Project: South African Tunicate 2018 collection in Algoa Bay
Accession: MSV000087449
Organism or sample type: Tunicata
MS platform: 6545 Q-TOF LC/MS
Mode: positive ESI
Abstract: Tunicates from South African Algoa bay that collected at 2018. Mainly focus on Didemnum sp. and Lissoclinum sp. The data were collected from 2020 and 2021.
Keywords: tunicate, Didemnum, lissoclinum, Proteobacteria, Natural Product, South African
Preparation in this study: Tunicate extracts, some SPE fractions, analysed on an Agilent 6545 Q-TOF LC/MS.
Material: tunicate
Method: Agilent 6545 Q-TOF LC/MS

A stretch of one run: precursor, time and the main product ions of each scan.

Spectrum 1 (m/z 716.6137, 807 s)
74.0587 4
87.0411 14
122.0840 4
151.0716 33
295.2629 22
307.1981 8
670.5876 6
685.5355 20
686.5552 3
686.6020 13
716.6170 100

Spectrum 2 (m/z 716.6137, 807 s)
69.0707 100
80.2599 6
120.0399 43
273.6232 3

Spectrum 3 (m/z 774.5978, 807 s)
213.0713 47
453.3844 12
473.3318 17
547.4211 46
648.4493 62
774.6047 100

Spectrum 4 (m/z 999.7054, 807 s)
538.4818 37
583.3645 43
643.4343 4
691.8284 22
767.5651 39
778.5697 23
783.6063 10
845.6569 16
899.5836 11
933.7259 3
949.6960 20
959.7201 9
999.6973 100

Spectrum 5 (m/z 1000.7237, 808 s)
207.1176 6
228.1453 9
295.1537 8
319.1161 3
319.2231 10
339.2865 9
350.1081 6
507.3215 7
717.5772 5
731.4605 7
769.6002 6
840.6320 4
854.6650 8
893.6382 7
893.6735 3
931.6445 8
955.6688 4
1000.7281 100

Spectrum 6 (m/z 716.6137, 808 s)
449.2885 32
481.3579 15
613.9444 5
682.5802 6
716.6176 100

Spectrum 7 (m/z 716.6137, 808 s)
111.0421 66
127.1347 40
151.0931 29
184.0726 38
206.0506 35
302.2227 57
404.4044 5
416.3157 11
588.5034 40
676.5818 17
716.6140 100

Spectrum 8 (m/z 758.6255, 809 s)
422.2618 49
422.3152 2
479.2324 18
711.5463 11
727.5961 49
740.5359 14
758.6263 100

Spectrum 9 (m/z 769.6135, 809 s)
69.0709 42
155.0496 46
161.0961 44
178.0857 6
249.1045 44
250.1170 5
277.1053 25
343.2292 10
424.1626 11
515.3267 12
551.4949 7
585.4851 50
703.5402 21
725.4327 24
726.6218 6
752.5872 27
755.6252 13
769.6127 100

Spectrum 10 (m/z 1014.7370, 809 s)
109.0992 46
309.1544 34
441.1297 25
505.3471 26
675.5044 42
731.4716 50
747.4896 33
813.6199 36
828.6683 44
831.6285 43
843.6049 27
854.6580 34
859.6464 36
953.7017 29
979.6603 34
981.6490 38
983.6763 46
1014.7464 100

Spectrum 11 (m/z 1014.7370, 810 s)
86.1069 40
109.0652 27
136.0834 32
194.1059 35
283.1140 21
349.1221 43
405.1878 23
427.1920 30
453.2093 58
621.3930 31
655.4589 27
661.5297 20
723.4385 21
854.6258 24
854.6726 61
855.6727 57
982.6965 34
1014.7365 100

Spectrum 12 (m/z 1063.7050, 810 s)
291.1922 28
700.4788 83
743.5797 23
757.3686 27
775.5483 100
789.5842 58
897.6692 73
966.6273 24

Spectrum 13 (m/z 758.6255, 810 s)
509.4478 29
716.6161 13
741.5635 13
758.6257 100

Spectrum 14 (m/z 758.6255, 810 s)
151.0750 35
163.0415 9
211.0573 32
290.1297 15
324.2319 12
353.3012 32
509.4463 18
590.4814 16
695.5738 11
698.5908 38
713.4490 21
726.6209 12
727.5898 23
728.6199 10
729.5473 6
729.6130 12
740.6024 8
758.6235 100

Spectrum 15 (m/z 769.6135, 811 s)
99.1175 29
147.0796 31
249.1077 5
430.3296 9
473.3339 9
489.3701 20
543.3636 9
551.4932 5
552.5049 15
738.6407 5
769.6146 100

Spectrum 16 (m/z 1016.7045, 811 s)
69.0453 78
123.0773 34
392.3534 24
476.4047 31
551.3592 29
592.4956 35
604.3434 65
614.3870 29
699.4444 23
747.4231 25
773.5411 33
783.3893 27
853.5879 24
865.6383 26
938.7200 42
985.6165 63
985.6527 44
1016.6956 100

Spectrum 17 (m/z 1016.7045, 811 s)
153.0526 40
159.9992 63
259.1132 71
263.0854 100
285.1117 32
427.2282 30
464.2343 27
467.2183 38
469.1978 61
471.2487 36
558.3785 35
658.4231 27
703.4695 38
732.5732 69
756.5732 38
816.5808 34
875.6277 41
985.6705 49

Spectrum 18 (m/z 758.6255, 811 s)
98.9198 5
503.3744 17
504.3954 10
532.4045 9
549.3735 2
758.6233 100

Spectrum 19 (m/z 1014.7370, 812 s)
542.3928 14
617.2673 6
663.4796 13
928.6790 18
946.6496 38
996.7554 5
997.4465 9
1014.7281 100

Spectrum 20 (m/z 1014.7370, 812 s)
117.0687 12
229.1260 12
239.1934 12
283.1316 21
337.1171 9
363.2528 12
549.4748 20
561.3630 10
569.3776 21
604.5450 13
688.3989 9
729.5480 10
761.5607 9
813.6131 10
854.6721 24
925.6696 9
955.6725 14
1014.7397 100

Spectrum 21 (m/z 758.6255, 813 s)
167.1044 6
503.3299 6
726.5937 1
758.6213 100

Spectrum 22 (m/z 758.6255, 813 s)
57.0714 69
79.0531 59
209.0777 10
261.1464 37
318.1971 5
491.0852 8
694.2435 45
694.5546 7
695.5892 38
726.5994 21
727.5985 100
728.6036 88

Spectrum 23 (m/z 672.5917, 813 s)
108.0813 15
202.1351 10
229.1962 15
344.3456 18
357.3107 36
402.2986 22
403.3041 31
654.5881 33
655.5655 11
672.5963 100

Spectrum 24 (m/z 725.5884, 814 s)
139.1211 6
184.0722 19
614.4838 8
628.4993 7
678.5685 8
725.5925 100

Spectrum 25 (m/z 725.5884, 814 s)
189.1640 26
206.1148 48
725.5943 100

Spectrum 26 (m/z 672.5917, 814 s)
385.2933 15
403.3018 27
404.3198 4
405.2943 10
506.4508 4
588.5406 4
637.5304 14
644.5595 20
654.5766 2
655.5905 3
672.5886 100

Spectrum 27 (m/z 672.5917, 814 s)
74.0585 100
125.0936 100
175.1083 12
177.1245 36
178.1323 62
211.1456 44
237.1662 28
306.2382 42
402.3029 16
403.2958 15
403.7287 21
418.1978 35
655.5905 13

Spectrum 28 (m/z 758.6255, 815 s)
330.1778 9
455.3406 11
502.3235 6
639.2350 1
712.5801 7
758.6253 100

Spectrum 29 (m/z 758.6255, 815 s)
110.0588 16
184.0752 14
207.1032 27
251.1997 7
290.1883 10
431.3768 11
434.3575 14
549.4875 2
627.5336 14
654.5045 8
669.5430 4
696.5829 16
698.5831 19
726.5937 7
726.6610 2
727.6011 11
758.6210 100

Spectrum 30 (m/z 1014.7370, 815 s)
264.1257 26
636.3899 15
657.4490 23
685.4905 6
854.6543 9
900.6404 10
925.1195 10
954.6723 5
955.6719 37
957.6934 4
961.7180 15
986.6854 6
997.6969 7
1014.7380 100

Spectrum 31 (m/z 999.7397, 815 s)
123.0442 100
453.3363 8
502.3383 21
575.4235 28
671.4607 10
731.4449 34
859.5411 55
873.6395 51
897.6877 23
901.6072 22
970.6407 32
971.6782 10
983.7096 46

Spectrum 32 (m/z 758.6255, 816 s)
405.2243 6
459.8111 3
495.4473 7
509.4537 9
531.3999 15
676.5676 7
699.6160 3
713.4654 4
758.6213 100

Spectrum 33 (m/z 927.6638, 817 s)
150.0875 100
162.0972 9
165.0919 46
321.1854 67
493.3519 15
537.4913 19
541.3239 23
589.3761 38
659.4395 23
811.5952 20
868.6225 19
898.8125 8
911.0325 6

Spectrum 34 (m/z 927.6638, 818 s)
130.1573 27
149.1307 100
150.0314 52
187.0741 55
327.1355 47
465.3644 24
491.2720 31
507.3259 27
549.4847 33
558.3220 95
605.4365 19
651.3786 45
697.5426 25
714.5236 24
743.5643 60
795.5699 53
841.6877 25
898.6458 28

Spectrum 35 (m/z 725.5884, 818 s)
69.0702 22
393.2572 9
443.3369 6
472.3091 19
525.3698 10
725.5801 100

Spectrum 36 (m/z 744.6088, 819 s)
490.3163 9
523.4680 32
689.5245 7
728.4777 2
744.6130 100

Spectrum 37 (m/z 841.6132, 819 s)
121.1004 73
149.0946 65
173.0595 58
181.0976 52
184.0678 49
206.9891 32
239.2318 100
253.1109 22
266.0822 3
460.4148 50
538.4812 26
544.3795 59
559.4291 24
613.4062 54
617.4662 54
674.5716 16

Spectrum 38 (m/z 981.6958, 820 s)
439.3373 64
469.3259 46
545.4145 35
707.4258 15
725.4608 33
757.5876 100
803.6387 29
840.3860 12
865.6012 25
894.6505 62
929.6708 25
938.6768 20

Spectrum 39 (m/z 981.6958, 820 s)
93.0721 37
169.1226 32
217.1536 37
287.0857 45
355.1466 22
373.1591 68
377.2284 30
418.2005 49
469.0744 24
592.3746 69
599.4905 29
643.5178 21
785.6052 20
799.5691 24
825.6086 22
827.5652 20
841.6197 21
981.6936 100

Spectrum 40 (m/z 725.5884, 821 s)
184.0737 23
271.2016 8
589.3524 12
725.5901 100

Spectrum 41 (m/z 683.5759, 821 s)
85.0274 36
85.0682 1
264.1299 17
638.4376 5
683.5754 100

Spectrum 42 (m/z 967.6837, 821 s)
60.0554 54
109.0628 34
239.1244 31
399.3308 14
695.6914 28
880.6222 22
923.7257 7
932.6447 25
951.6906 21
967.6814 100

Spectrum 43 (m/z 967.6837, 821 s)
57.0710 29
97.1023 100
241.0677 46
261.1515 26
296.2437 43
360.1927 31
365.1375 25
421.2181 43
433.2892 29
571.4789 40
653.4793 27
685.4002 31
731.5223 57
760.5386 41
845.6865 35
882.6349 48
896.3358 32
913.6379 24

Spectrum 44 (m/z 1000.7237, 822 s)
57.0692 31
181.0812 18
227.1046 16
309.1314 12
377.2621 23
428.2270 31
634.3762 20
745.4876 12
765.5731 17
801.6011 11
854.6687 41
855.6669 80
856.6646 27
914.0662 10
955.6846 12
956.6860 17
973.3163 13
1000.7294 100

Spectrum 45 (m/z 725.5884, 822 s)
184.0721 30
203.1427 44
301.2221 4
523.4996 13
628.4899 5
679.5530 9
725.5897 100

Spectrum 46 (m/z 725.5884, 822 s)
80.0576 73
179.0280 21
184.0773 36
277.1813 17
285.2385 38
551.4943 17
708.5909 12
725.5883 100

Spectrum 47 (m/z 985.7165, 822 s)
311.2059 18
362.2471 39
439.3471 16
487.2348 17
577.5070 13
645.4161 19
658.4961 24
671.4787 1
684.5922 13
714.5234 17
883.6458 11
927.6165 12
927.7454 10
985.7238 100

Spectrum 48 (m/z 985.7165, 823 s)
95.0464 24
137.0211 40
397.2903 25
464.1946 31
593.3228 29
601.4019 41
687.4445 36
688.4688 23
716.5833 23
719.4936 39
732.5634 32
771.4204 21
771.5367 43
829.5966 36
873.6231 69
887.6290 70
938.6245 43
985.7151 100

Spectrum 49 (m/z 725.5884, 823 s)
55.0573 9
132.0393 7
147.0416 69
147.0697 2
725.5945 100

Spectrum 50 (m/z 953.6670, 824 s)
191.1032 27
287.1655 44
301.1441 20
354.2103 51
566.1232 9
667.4238 30
682.4453 51
739.5791 100
740.5418 12
753.5157 26
865.6038 14
885.6302 7
900.6574 7
919.6746 19
937.7130 30
938.6987 17
951.6471 39
953.6601 91

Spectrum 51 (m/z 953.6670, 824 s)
139.0705 94
185.1298 74
189.0510 82
206.1260 55
223.1704 73
231.1720 86
303.1918 71
437.3083 83
531.4387 83
539.3547 44
576.4305 52
611.3907 69
637.4423 100
755.5838 61
839.6046 44
869.5627 50
892.6664 56
895.6203 51

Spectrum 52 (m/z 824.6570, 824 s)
285.2403 22
337.1422 3
475.3728 31
493.3845 19
493.4171 2
537.3368 4
541.6307 3
578.5270 35
578.5809 2
579.4212 7
590.4896 8
599.4235 22
604.4837 19
619.5068 12
792.6214 73
808.6130 24
824.6597 100

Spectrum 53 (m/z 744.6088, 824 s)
145.9733 11
155.1783 5
271.1941 30
391.2096 7
493.3419 28
524.4644 13
695.5435 8
712.5743 46
728.6183 4
744.6114 100

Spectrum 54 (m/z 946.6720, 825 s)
285.1842 94
313.1775 41
375.2789 67
510.4633 49
577.5162 45
662.5379 20
695.5214 42
833.6238 12
911.6022 100
917.6320 31

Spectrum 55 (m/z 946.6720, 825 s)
109.1004 29
320.1891 56
377.1861 52
489.3475 31
589.4276 41
619.3765 32
637.3666 39
643.3976 24
645.5574 51
701.5342 84
746.6003 64
841.6397 37
843.6272 45
856.6251 66
886.6099 40
903.6739 25
929.6181 78
929.6934 100

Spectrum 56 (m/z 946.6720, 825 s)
85.0639 36
99.0442 78
108.0531 73
110.0691 84
279.1902 100
349.1982 35
353.2311 93
385.1443 35
395.1988 51
413.2521 34
425.2439 33
427.1782 56
427.2612 46
475.3659 24
480.3184 27
545.3979 46
680.4321 34
694.4264 45

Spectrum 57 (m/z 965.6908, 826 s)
74.0944 46
423.3385 87
627.4709 90
642.4409 78
647.4304 35
685.5425 46
721.5630 34
785.5942 38
799.5656 49
854.6542 79
859.6089 63
888.7020 16
897.6877 65
903.6843 100
919.6127 36
923.7155 30
931.6742 52
934.6915 17

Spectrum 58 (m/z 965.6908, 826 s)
81.0705 100
193.1921 47
297.2733 83
299.1637 50
405.2222 35
435.3042 56
492.1178 32
545.4443 25
586.4459 29
591.5349 43
613.3809 41
653.3873 29
657.4656 59
687.4376 44
765.5737 37
777.5233 59
922.6415 75
965.7027 89

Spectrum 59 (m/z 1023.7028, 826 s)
161.0551 18
237.0645 35
313.2807 48
456.0709 23
535.4614 29
589.5589 87
590.4981 51
662.4690 38
673.5244 25
719.5126 15
769.5881 47
770.5905 53
785.5770 68
843.5892 22
889.6395 24
909.6171 16
962.1872 21
1023.6878 100

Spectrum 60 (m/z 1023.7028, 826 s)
127.1454 65
133.0656 100
239.1752 54
263.0882 36
267.2629 29
317.1696 44
325.2714 36
431.1648 45
476.1833 35
476.2301 41
551.4964 67
575.3555 39
667.4163 39
769.5596 31
837.5756 36
939.7224 31
963.7141 31
1023.7141 40

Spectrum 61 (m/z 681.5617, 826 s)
313.1855 44
353.1718 71
549.5140 19
601.5395 47
631.5604 58
681.5622 100

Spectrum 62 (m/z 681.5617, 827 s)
71.0861 6
93.0704 5
185.1538 3
199.0573 25
339.0830 12
372.2894 13
387.2943 10
415.3104 6
616.3036 12
681.5621 100

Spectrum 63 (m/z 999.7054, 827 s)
213.1118 40
261.1088 64
317.1756 31
317.3004 29
517.3875 17
634.4984 21
700.5504 17
724.5250 16
729.4484 35
743.5714 21
754.5676 21
763.5552 16
900.5568 19
912.6383 19
943.6774 16
964.6879 23
984.7106 19
999.7159 100

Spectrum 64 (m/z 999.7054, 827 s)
57.0714 39
133.0639 49
141.1604 24
223.0934 44
305.1337 41
323.1448 23
388.2206 34
402.1773 29
430.2223 39
628.3950 31
698.5349 28
719.5294 21
742.5505 41
757.5561 29
768.5761 36
771.5680 24
939.7097 22
999.7162 100

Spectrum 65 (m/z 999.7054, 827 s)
69.0705 22
109.0986 17
195.0619 30
261.1070 25
265.2328 21
301.1753 26
387.1565 18
423.1657 16
435.3531 15
453.2403 16
479.2586 24
481.1954 14
524.4877 31
727.4470 14
744.4814 16
842.6500 16
854.6656 100
855.6710 59

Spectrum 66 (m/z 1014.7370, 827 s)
83.0487 48
217.0822 59
265.1371 59
369.3354 100
447.1351 37
561.3953 8
675.4584 43
711.4341 34
711.5546 47
723.5900 44
760.5621 11
804.5475 13
899.6739 45
979.7771 9
981.6603 33
986.5015 21
986.5356 17
999.6829 16

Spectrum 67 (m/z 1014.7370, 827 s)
67.0525 9
102.0617 29
143.0813 15
252.1333 13
315.1392 11
374.2028 19
451.2014 27
466.2064 9
468.4108 15
637.4172 9
691.4088 10
755.5685 14
772.4849 13
796.5737 12
882.6368 12
910.6257 31
942.7047 20
1014.7335 100

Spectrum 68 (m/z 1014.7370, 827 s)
97.0988 100
139.0786 44
151.0376 46
181.0487 40
284.2381 37
339.1446 54
393.2178 44
490.3235 47
493.2496 41
551.2905 43
683.4541 41
758.5136 68
854.6646 52
856.6775 64
914.6826 66
923.6951 37
970.5790 41
1014.7333 77

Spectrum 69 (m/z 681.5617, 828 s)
296.2428 14
345.2037 20
635.5411 16
648.4477 19
665.6118 23
681.5659 100

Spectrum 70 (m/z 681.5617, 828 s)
60.0426 19
85.0295 11
202.1134 13
295.1499 18
297.1830 13
681.5594 100

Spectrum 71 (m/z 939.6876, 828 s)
147.0794 41
289.1085 14
508.4081 23
537.4828 41
545.4547 8
631.4730 27
772.5790 18
797.5920 35
843.5261 18
890.7048 4
939.6763 100

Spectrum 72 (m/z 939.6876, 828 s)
97.1006 93
107.0833 63
125.1330 87
187.1100 68
227.1398 44
277.1014 100
287.1590 32
350.1728 36
365.1558 81
379.2077 45
405.1890 44
581.2208 28
622.4411 27
661.4178 40
685.4633 52
687.4744 45
712.4363 40
939.6907 48

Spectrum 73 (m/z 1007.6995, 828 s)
100.1102 33
213.0790 17
248.1276 33
259.2067 32
393.2955 12
400.0939 20
467.3266 30
507.3899 13
509.4207 19
653.4084 13
659.4941 32
742.5670 23
774.5991 12
879.5958 38
959.6623 14
963.6848 47
975.6913 13
1007.7103 100

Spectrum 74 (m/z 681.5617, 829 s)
119.0814 10
387.3023 2
681.5605 100
